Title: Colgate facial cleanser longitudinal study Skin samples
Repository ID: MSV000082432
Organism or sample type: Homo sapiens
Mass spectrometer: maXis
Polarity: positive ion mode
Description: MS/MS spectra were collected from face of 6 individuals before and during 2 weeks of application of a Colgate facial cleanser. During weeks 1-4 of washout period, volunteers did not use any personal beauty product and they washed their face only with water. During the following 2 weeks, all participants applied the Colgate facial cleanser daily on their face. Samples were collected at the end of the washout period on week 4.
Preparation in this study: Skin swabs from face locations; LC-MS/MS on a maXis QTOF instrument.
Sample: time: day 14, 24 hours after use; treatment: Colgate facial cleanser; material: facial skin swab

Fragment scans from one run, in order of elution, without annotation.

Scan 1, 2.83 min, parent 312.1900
mz	Height
312.1913	1.00
310.1696	0.17
295.1891	0.26
295.0887	0.18
294.1746	0.23
293.1699	0.22
277.1426	0.20
275.1616	0.18
275.1075	0.25
269.2072	0.25
268.2026	0.28
267.1712	0.24
266.0509	0.20
254.0866	0.22
250.1508	0.24
249.1074	0.20
239.0766	0.26
223.0666	0.27
212.0750	0.25
211.1369	0.22
211.0744	0.17
209.1494	0.27
209.0567	0.20
195.1277	0.17
186.0594	0.22
181.0245	0.20
179.1071	0.25
170.1226	0.28
167.0740	0.16
165.1247	0.28
159.1209	0.22
151.0421	0.50
149.1238	0.22
130.0799	0.27
120.0821	0.24
93.0328	0.17

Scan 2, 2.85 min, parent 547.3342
mz	Height
547.3367	0.92
545.2074	0.57
503.3113	0.14
474.2034	0.17
463.1567	0.12
431.1784	0.22
426.1305	0.14
382.2147	0.15
353.2290	0.13
349.1663	0.12
331.2134	0.12
320.1651	0.11
309.1851	0.11
307.1470	0.17
307.0512	0.12
305.0954	0.31
299.0946	0.15
283.1701	0.14
271.0890	0.20
267.1808	0.20
265.1634	0.38
251.1202	0.17
251.0936	0.10
249.1119	0.29
244.0947	0.12
239.1595	0.22
221.1456	0.24
219.1062	0.14
207.1439	0.17
207.0985	0.18
202.1065	0.11
178.1239	0.11
177.1100	0.47
175.0875	0.17
137.0607	0.18
133.0853	1.00

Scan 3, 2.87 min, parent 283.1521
mz	Height
283.1516	1.00
281.1767	0.08
281.0052	0.08
269.1375	0.06
267.1553	0.10
266.1068	0.06
265.2487	0.10
265.2200	0.09
265.1382	0.12
265.1093	0.08
264.1452	0.07
258.1549	0.07
243.2299	0.07
240.2352	0.03
239.0588	0.11
238.0623	0.06
237.0300	0.08
226.1345	0.10
225.1117	0.02
205.0813	0.07
195.8896	0.05
187.1051	0.09
185.1658	0.06
183.1019	0.08
182.9878	0.05
181.0469	0.13
177.1559	0.05
171.1317	0.08
167.0695	0.08
137.1287	0.08
126.0956	0.12
124.0451	0.08
120.0815	0.09
91.0610	0.09
84.0853	0.09

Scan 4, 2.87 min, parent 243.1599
mz	Height
243.1629	0.72
225.1569	0.31
225.1148	0.29
209.1577	0.40
207.1398	0.79
207.1000	0.46
202.9442	0.25
199.0259	0.32
198.1106	0.22
197.1668	0.27
189.1156	0.31
189.0341	0.39
183.1740	0.29
182.1248	0.23
180.9520	0.08
179.0968	0.28
178.9994	0.15
171.0946	0.23
149.0935	0.18
143.1044	1.00
143.0695	0.27
131.1084	0.34
125.0955	0.42
97.0983	0.46

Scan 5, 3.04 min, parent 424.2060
mz	Height
413.7509	0.09
406.1908	0.08
405.2014	0.08
405.1698	0.06
401.1530	0.07
388.1786	0.12
387.1752	0.18
356.1727	0.06
355.1566	0.18
291.0955	0.13
271.0540	0.06
267.1306	0.06
251.1285	0.22
247.1331	0.06
247.0753	0.07
237.1129	0.09
233.1184	0.10
221.1181	0.07
219.1043	0.06
206.0814	0.09
203.1151	0.06
194.1666	0.08
193.0843	0.13
187.0748	0.06
168.0743	0.06
167.0691	1.00
163.0740	0.15
161.0615	0.06
159.1191	0.07
158.0681	0.08
153.0502	0.06
145.0635	0.06
137.0587	0.07
134.0475	0.06
129.1047	0.06
109.0694	0.07

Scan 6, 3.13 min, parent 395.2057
mz	Height
395.2082	1.00
393.2825	0.13
393.2186	0.15
393.1873	0.13
378.1701	0.06
377.2014	0.19
377.1113	0.11
341.1990	0.13
333.1917	0.17
331.1801	0.08
328.0564	0.19
323.1265	0.12
306.1687	0.17
303.1931	0.16
295.1695	0.13
265.1350	0.14
264.1051	0.10
257.1853	0.07
251.1272	0.16
241.0648	0.06
239.1262	0.20
237.0675	0.22
234.9982	0.11
233.0736	0.15
232.0787	0.20
231.1231	0.16
229.1606	0.18
223.1232	0.17
211.1189	0.19
211.0942	0.11
203.1278	0.10
201.0999	0.12
197.1216	0.15
189.0573	0.11
179.0697	0.15
167.0799	0.16

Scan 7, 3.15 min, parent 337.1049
mz	Height
337.1072	1.00
335.1859	0.13
320.1554	0.08
319.1604	0.03
312.1956	0.03
303.1530	0.07
301.1457	0.08
291.0598	0.01
239.1341	0.07
235.1116	0.07
229.1025	0.07
213.1189	0.09
203.1193	0.08
193.0475	0.06
184.0710	0.06
181.0517	0.05
166.0683	0.08
147.0435	0.07
145.0530	0.04
138.0605	0.07
135.0781	0.07
123.1213	0.07
95.0900	0.08

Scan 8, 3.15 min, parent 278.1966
mz	Height
273.1481	1.00
249.0850	0.65
248.9684	0.30
245.1032	0.72
243.1461	0.82
241.1387	0.63
237.1072	0.70
221.0854	0.12
219.0247	0.72
213.1028	0.73
211.0810	0.38
205.0823	0.52
200.1998	0.46
183.1371	0.71
179.0794	0.53
146.9966	0.76

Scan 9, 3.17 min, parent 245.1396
mz	Height
245.1408	1.00
236.9495	0.15
227.1273	0.33
226.1100	0.10
220.9939	0.11
218.8244	0.05
209.1150	0.48
198.1843	0.13
185.1179	0.12
184.1433	0.09
183.1361	0.14
182.1183	0.12
181.1221	0.19
169.0474	0.14
149.0568	0.14
124.0831	0.16
123.0780	0.22
121.1031	0.29
111.0441	0.16

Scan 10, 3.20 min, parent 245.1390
mz	Height
245.1412	1.00
241.1251	0.08
236.0815	0.08
226.1722	0.08
225.0317	0.09
213.0362	0.03
205.0733	0.11
203.0316	0.03
185.1275	0.10
181.1221	0.13
173.1143	0.11
164.1022	0.10
139.1028	0.13
121.1039	0.14
121.0077	0.10

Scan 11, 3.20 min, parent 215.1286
mz	Height
215.1297	1.00
209.0279	0.08
200.1408	0.04
198.1452	0.05
181.1371	0.09
116.1056	0.08
93.0674	0.10

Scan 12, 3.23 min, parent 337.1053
mz	Height
337.1082	1.00
335.2141	0.16
335.1826	0.85
332.2061	0.04
328.1772	0.05
321.1671	0.06
320.2192	0.11
313.1335	0.03
295.1953	0.06
293.2162	0.13
290.1814	0.06
277.1404	0.06
266.2058	0.10
257.1551	0.09
251.1018	0.16
245.1529	0.10
223.0052	0.12
211.1326	0.09
203.0474	0.04
173.0816	0.07
172.7943	0.05
166.0907	0.13
165.0883	0.09
159.0937	0.04
153.0945	0.11
119.0820	0.09
86.0928	0.10

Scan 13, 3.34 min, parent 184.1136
mz	Height
184.1145	1.00
179.9802	0.13
170.0511	0.04
168.0729	0.22
165.0858	0.19
161.1024	0.27
159.9673	0.28
139.1422	0.14
127.0140	0.13
113.9605	0.17
101.0378	0.20
89.0402	0.17
77.0085	0.21

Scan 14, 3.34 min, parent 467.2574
mz	Height
467.2613	1.00
465.2580	0.50
465.2207	0.23
447.2715	0.13
447.2252	0.10
427.0244	0.12
422.2097	0.08
409.2242	0.13
407.2274	0.10
395.2084	0.10
394.2312	0.14
391.1800	0.11
386.2578	0.14
375.1522	0.08
369.1961	0.15
349.1998	0.13
315.0518	0.11
298.8739	0.09
293.2057	0.12
286.1096	0.09
283.1008	0.10
281.1329	0.12
279.1357	0.09
268.1699	0.17
267.1194	0.16
265.0992	0.16
247.1080	0.09
247.0886	0.11
207.1337	0.13
200.1111	0.09
195.0985	0.18
187.1079	0.09
183.0752	0.08
174.0591	0.10
139.1148	0.11
111.0418	0.10

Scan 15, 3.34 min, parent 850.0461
mz	Height
850.0474	0.35
810.0277	0.07
809.0023	0.28
808.8915	0.05
807.9987	1.00
762.8104	0.06
698.0179	0.05
676.9909	0.07
675.9885	0.19
563.9601	0.08
543.9688	0.14
456.9447	0.04
452.2831	0.04
431.9733	0.05
409.0856	0.05
403.1876	0.05
389.1731	0.06
385.1626	0.05
362.2167	0.04
359.9500	0.07
339.9313	0.06
319.9320	0.11
299.9281	0.07
299.1546	0.06
284.1534	0.04
272.0675	0.06
267.9451	0.05
259.0924	0.05
254.0584	0.05
248.9155	0.06
247.9236	0.06
246.9187	0.08
245.9295	0.05
238.9503	0.05
228.9067	0.05
181.0535	0.09

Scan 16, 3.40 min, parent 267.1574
mz	Height
267.1561	1.00
252.0133	0.06
251.2420	0.14
249.1050	0.15
248.2371	0.05
245.1061	0.12
234.1273	0.12
233.1551	0.12
221.1534	0.09
221.0821	0.06
215.0260	0.08
213.1591	0.07
209.1200	0.11
207.1423	0.12
207.0617	0.06
177.0098	0.09
169.0844	0.08
167.1092	0.12
161.0970	0.12
153.0886	0.15
121.0668	0.11
120.0898	0.10
113.1311	0.09
95.0483	0.15

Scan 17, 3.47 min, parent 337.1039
mz	Height
337.1026	1.00
335.2105	0.06
335.1788	0.28
335.0339	0.07
329.1850	0.10
313.1712	0.07
306.2006	0.09
295.0185	0.07
294.2120	0.03
273.1841	0.10
266.2094	0.11
259.1140	0.09
258.1929	0.11
251.1134	0.11
242.1633	0.07
239.1582	0.11
231.0666	0.07
230.2201	0.08
229.1562	0.30
229.1049	0.10
217.1002	0.08
205.0902	0.12
201.1175	0.12
184.0729	0.10
183.1093	0.14
177.1330	0.10
177.0881	0.11
148.1268	0.12

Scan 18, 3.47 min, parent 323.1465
mz	Height
323.1483	1.00
321.2131	0.08
305.2404	0.11
305.1819	0.10
304.1913	0.10
303.1823	0.09
288.7130	0.03
288.1560	0.09
278.1720	0.08
267.1663	0.08
266.1402	0.09
266.0465	0.07
265.2441	0.11
259.0364	0.10
255.1199	0.11
251.1463	0.10
250.0860	0.05
248.0714	0.05
235.1276	0.08
234.0586	0.09
227.1604	0.10
218.0092	0.07
216.1525	0.08
213.1149	0.08
202.1246	0.08
183.1300	0.10
167.1046	0.10
151.1077	0.07
143.1028	0.08
107.0728	0.17

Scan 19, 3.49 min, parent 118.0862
mz	Height
118.0862	1.00
118.0622	0.10
117.0864	0.13

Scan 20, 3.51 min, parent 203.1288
mz	Height
203.1296	1.00
183.0801	0.12
179.0240	0.03
157.1150	0.08
156.0720	0.06
139.1184	0.14
139.1063	0.11
121.1040	0.11
120.0794	0.07
84.0766	0.08

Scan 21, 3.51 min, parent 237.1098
mz	Height
237.1070	1.00
129.0526	0.05
122.1020	0.08
121.0669	0.06

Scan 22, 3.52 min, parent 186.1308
mz	Height
186.1276	0.53
181.9481	0.18
181.1257	0.31
170.0676	0.33
164.1110	0.16
163.1133	1.00
163.0009	0.26
154.0577	0.16
151.0737	0.30
111.1106	0.26
105.0326	0.19
97.0618	0.29

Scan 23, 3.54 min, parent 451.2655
mz	Height
451.2646	1.00
449.2526	0.31
448.2614	0.06
435.2422	0.06
435.2169	0.05
433.2517	0.08
433.2131	0.08
399.1357	0.08
397.1992	0.05
379.1609	0.06
349.1967	0.08
347.2106	0.05
336.1602	0.08
333.1745	0.05
319.2415	0.08
317.1047	0.06
290.1107	0.08
285.1730	0.10
279.2007	0.07
277.0991	0.08
267.1602	0.08
251.1217	0.05
250.1663	0.06
241.1206	0.05
235.1003	0.06
233.1251	0.06
219.1560	0.05
218.1686	0.08
217.1306	0.07
207.0957	0.08
193.0989	0.08
193.0541	0.05
190.1328	0.05
167.0734	0.09
166.0815	0.08
131.0535	0.07

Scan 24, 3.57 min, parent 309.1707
mz	Height
309.1701	1.00
307.2411	0.09
307.2192	0.06
307.1413	0.09
293.2095	0.13
293.1783	0.13
293.1327	0.08
291.1521	0.12
285.0687	0.09
279.1048	0.10
275.2007	0.14
273.1837	0.21
268.0856	0.10
267.1133	0.10
264.1284	0.10
263.2349	0.11
253.1041	0.11
251.1699	0.15
249.1517	0.07
244.1431	0.12
224.0806	0.13
221.1507	0.07
217.1570	0.08
193.1246	0.18
190.1278	0.09
183.1003	0.08
181.1176	0.11
181.0443	0.09
173.1266	0.08
168.1119	0.12
161.1070	0.09
157.0993	0.10
153.0552	0.10
125.0884	0.10
125.0615	0.11
81.0296	0.10

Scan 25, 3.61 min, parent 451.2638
mz	Height
451.2705	1.00
449.2580	0.35
449.2184	0.15
435.2673	0.14
435.2291	0.09
433.2344	0.18
432.2873	0.07
432.2468	0.07
414.2285	0.09
407.1685	0.09
394.1981	0.09
393.1983	0.08
351.1157	0.07
347.1779	0.09
334.1321	0.07
310.1475	0.11
301.1068	0.06
298.1869	0.08
297.1793	0.06
291.1607	0.07
286.1526	0.14
267.1577	0.07
254.1506	0.10
239.1355	0.07
227.1797	0.07
223.0400	0.08
221.0905	0.08
216.0637	0.08
211.1395	0.09
201.1526	0.08
177.0520	0.13
165.0939	0.11
156.0748	0.07
152.0793	0.10
149.0986	0.10
109.1106	0.12

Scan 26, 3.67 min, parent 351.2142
mz	Height
351.2127	1.00
349.1952	0.72
349.1532	0.10
349.0973	0.08
337.1405	0.08
335.1834	0.11
334.2045	0.08
332.2196	0.07
332.1878	0.06
314.2116	0.07
308.1877	0.06
301.0958	0.07
297.1526	0.10
289.1826	0.08
260.1992	0.07
253.1841	0.09
237.0577	0.06
234.1633	0.07
233.1007	0.06
229.1550	0.09
227.1405	0.08
221.1115	0.06
215.1463	0.09
211.1334	0.17
207.0962	0.10
195.1016	0.07
193.1210	0.07
186.1639	0.06
184.1004	0.06
182.1249	0.07
175.1504	0.07
175.1073	0.06
167.1074	0.07
157.0811	0.10
139.1108	0.06
83.0852	0.08

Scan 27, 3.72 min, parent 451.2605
mz	Height
451.2653	1.00
449.3217	0.06
449.2614	0.43
449.2142	0.13
446.1518	0.07
435.2372	0.08
434.2523	0.07
417.2774	0.07
416.2605	0.08
413.2115	0.08
353.1837	0.06
351.1805	0.10
349.0792	0.08
341.1316	0.06
335.1885	0.13
329.2216	0.09
325.1438	0.09
293.2154	0.19
286.1161	0.07
277.1016	0.07
275.1885	0.09
265.0997	0.07
249.1610	0.10
247.9836	0.07
225.1035	0.08
213.1268	0.06
201.0878	0.10
183.1082	0.08
178.1327	0.07
173.1243	0.06
171.0984	0.09
170.0948	0.07
166.0880	0.10
164.0482	0.07
157.0818	0.06
125.0611	0.08

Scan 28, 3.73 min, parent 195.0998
mz	Height
195.0967	1.00
109.0663	0.21
93.0671	0.19

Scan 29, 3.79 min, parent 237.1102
mz	Height
237.1140	1.00
230.1002	0.07
227.1132	0.12
221.1197	0.12
218.1557	0.13
163.1441	0.03
161.0973	0.17
141.0809	0.18

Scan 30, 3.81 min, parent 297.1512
mz	Height
297.1480	1.00
295.2230	0.06
295.1760	0.09
281.1313	0.06
280.1407	0.09
279.1985	0.08
279.1324	0.20
278.2238	0.09
256.2357	0.10
251.1130	0.09
249.0965	0.08
239.2357	0.10
238.1574	0.08
237.1340	0.11
237.0938	0.15
236.0855	0.08
234.1138	0.04
233.1439	0.07
224.1558	0.08
223.0709	0.11
219.0689	0.08
218.9709	0.06
213.0949	0.07
210.1187	0.08
203.1477	0.07
195.1590	0.06
183.0791	0.06
181.0918	0.10
181.0557	0.07
180.0723	0.10
167.0697	0.11
165.1267	0.18
165.0504	0.10
112.0784	0.07
111.0819	0.13
94.0760	0.10

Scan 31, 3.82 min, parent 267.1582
mz	Height
267.1548	1.00
265.1490	0.10
251.1915	0.07
251.1537	0.08
249.1745	0.08
233.1908	0.08
231.1346	0.09
210.1151	0.07
209.1140	0.13
197.0237	0.09
193.0461	0.07
189.1372	0.14
171.1262	0.09
168.1150	0.09
149.1013	0.05
95.0871	0.08

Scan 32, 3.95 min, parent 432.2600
mz	Height
430.2041	0.55
415.2455	1.00
413.2340	0.43
412.2758	0.33
412.2214	0.43
397.2062	0.35
395.2513	0.65
380.2587	0.44
349.1975	0.33
335.1514	0.43
319.1685	0.37
311.2166	0.37
309.2042	0.39
291.1949	0.46
287.1331	0.36
283.2173	0.35
275.2039	0.37
267.0853	0.35
254.1408	0.45
227.1286	1.00
226.1454	0.39
225.1175	0.41
207.1083	0.43
185.1168	0.43
183.0970	0.44
176.0491	0.43
170.1133	0.47
169.1217	0.33
163.0427	0.44
149.0976	0.59
149.0617	0.46
145.0515	0.40
139.1122	0.39
135.1188	0.55
127.1131	0.53
123.0782	0.35

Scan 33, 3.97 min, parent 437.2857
mz	Height
437.2853	1.00
435.2645	0.12
435.2354	0.16
435.1791	0.02
418.2364	0.02
417.2551	0.02
389.1911	0.04
385.0117	0.02
368.2285	0.02
359.2063	0.02
351.1754	0.03
331.1842	0.02
330.0430	0.02
305.0923	0.02
294.1718	0.03
292.1609	0.03
291.1864	0.02
279.0559	0.02
269.0861	0.02
268.1657	0.04
266.1575	0.02
259.1176	0.02
255.0512	0.03
249.1628	0.04
249.1493	0.03
228.2411	0.03
227.0740	0.02
213.0841	0.03
209.0813	0.02
191.1043	0.02
184.0763	0.02
181.0681	0.03
167.1056	0.02
165.1206	0.02
147.1181	0.04
137.0589	0.02

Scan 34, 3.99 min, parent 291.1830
mz	Height
289.1667	0.08
289.0349	0.07
275.1946	0.09
275.1291	0.07
274.1715	0.28
273.1690	1.00
253.1317	0.08
247.1414	0.07
245.1389	0.15
227.1270	0.08
227.0041	0.03
217.1467	0.22
197.1171	0.07
189.1229	0.17
175.1218	0.06
174.1306	0.11
172.1403	0.09
165.0928	0.11
160.0667	0.10
158.1212	0.12
125.0963	0.23
113.0940	0.08
109.1028	0.07
99.0385	0.09

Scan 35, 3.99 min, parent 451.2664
mz	Height
451.2629	1.00
449.2516	0.22
432.2407	0.10
431.2900	0.04
421.1827	0.05
415.2424	0.05
403.2527	0.05
401.2635	0.04
393.2212	0.09
387.0846	0.05
373.2314	0.04
367.2063	0.06
336.1818	0.05
335.1882	0.12
319.1748	0.04
310.1578	0.05
309.1704	0.06
293.2163	0.05
280.1258	0.05
261.1658	0.05
255.1675	0.04
251.1286	0.04
243.1553	0.06
237.1096	0.04
233.1193	0.04
219.0925	0.04
205.0741	0.05
203.1411	0.05
199.1352	0.06
185.1185	0.06
175.1107	0.05
166.0889	0.04
151.1092	0.04
151.0818	0.06
139.0780	0.06
99.0399	0.07

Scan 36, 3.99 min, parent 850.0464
mz	Height
850.0463	0.49
809.9955	0.05
809.0027	0.26
808.0012	1.00
675.9987	0.08
675.9651	0.05
655.9700	0.05
565.1977	0.03
543.9745	0.04
543.9316	0.04
503.1025	0.04
467.2124	0.03
438.2826	0.03
427.2644	0.04
411.1239	0.04
398.2348	0.04
384.0923	0.04
367.2182	0.05
341.1554	0.04
339.9422	0.03
299.9261	0.04
281.1573	0.03
248.9175	0.04
246.9266	0.04
245.9343	0.04
229.1174	0.03
227.0999	0.03
219.9990	0.04
210.9359	0.04
207.0641	0.04
205.0974	0.04
195.1417	0.05
187.0843	0.04
147.0483	0.04
97.0666	0.04
91.0519	0.04

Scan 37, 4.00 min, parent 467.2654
mz	Height
467.2623	1.00
465.2460	0.27
450.2743	0.09
449.2588	0.12
448.2271	0.06
432.2639	0.06
431.2828	0.06
411.2241	0.05
391.2051	0.08
390.1818	0.07
351.1796	0.09
349.1566	0.07
331.2134	0.08
299.1127	0.06
275.1523	0.07
265.1350	0.09
261.1096	0.06
252.1277	0.07
251.1257	0.54
241.0842	0.07
233.1168	0.10
229.1284	0.07
225.1062	0.06
224.1360	0.08
210.1264	0.05
208.1413	0.08
207.1013	0.07
175.0945	0.05
171.1105	0.05
166.0533	0.09
163.1079	0.06
156.0787	0.11
139.0498	0.07
133.0997	0.09
131.0836	0.06
99.0444	0.08

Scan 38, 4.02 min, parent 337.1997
mz	Height
337.1986	1.00
335.2328	0.04
321.2337	0.03
319.1876	0.03
317.2107	0.04
315.1817	0.02
311.1885	0.03
309.2544	0.06
305.1717	0.03
301.1841	0.04
299.2723	0.04
292.1545	0.03
280.2459	0.01
273.0822	0.04
259.1769	0.03
233.1972	0.03
229.1371	0.04
211.1312	0.04
190.0115	0.03
151.0743	0.06
147.0814	0.05
127.0792	0.05
93.0688	0.05

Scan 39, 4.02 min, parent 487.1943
mz	Height
487.1873	0.04
450.2039	0.04
450.1550	0.04
433.1374	0.03
335.2266	0.04
327.1517	0.03
326.1461	0.24
325.1441	1.00
306.0012	0.04
301.1693	0.04
284.1375	0.04
275.2067	0.04
261.1534	0.07
261.1158	0.13
249.1461	0.06
245.1195	0.03
233.0697	0.04
223.1161	0.05
219.0990	0.07
218.1013	0.03
211.1333	0.04
187.1104	0.03
185.0988	0.04
179.0705	0.06
177.0514	0.08
176.0800	0.04
175.1087	0.03
165.0665	0.03
162.0276	0.04
154.0630	0.03
153.0534	0.05
148.0816	0.04
144.0773	0.03
133.0679	0.08
110.0756	0.04
107.0507	0.04

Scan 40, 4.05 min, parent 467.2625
mz	Height
465.2725	1.00
450.2774	0.34
449.2647	0.25
447.2397	0.29
439.2228	0.26
435.2743	0.24
433.2564	0.27
431.2679	0.38
423.2048	0.30
423.1357	0.20
409.2277	0.34
402.2439	0.23
379.2470	0.19
371.2013	0.24
367.2104	0.19
352.1760	0.20
341.1986	0.23
333.1422	0.23
311.1396	0.28
309.1726	0.22
301.0974	0.29
293.1290	0.23
275.1245	0.44
265.1498	0.88
252.1291	0.38
251.1358	0.69
235.0817	0.20
228.1410	0.36
227.1262	0.23
193.1189	0.30
175.1489	0.39
170.0889	0.25
140.0518	0.22
128.0694	0.34
111.0455	0.22
104.1017	0.29
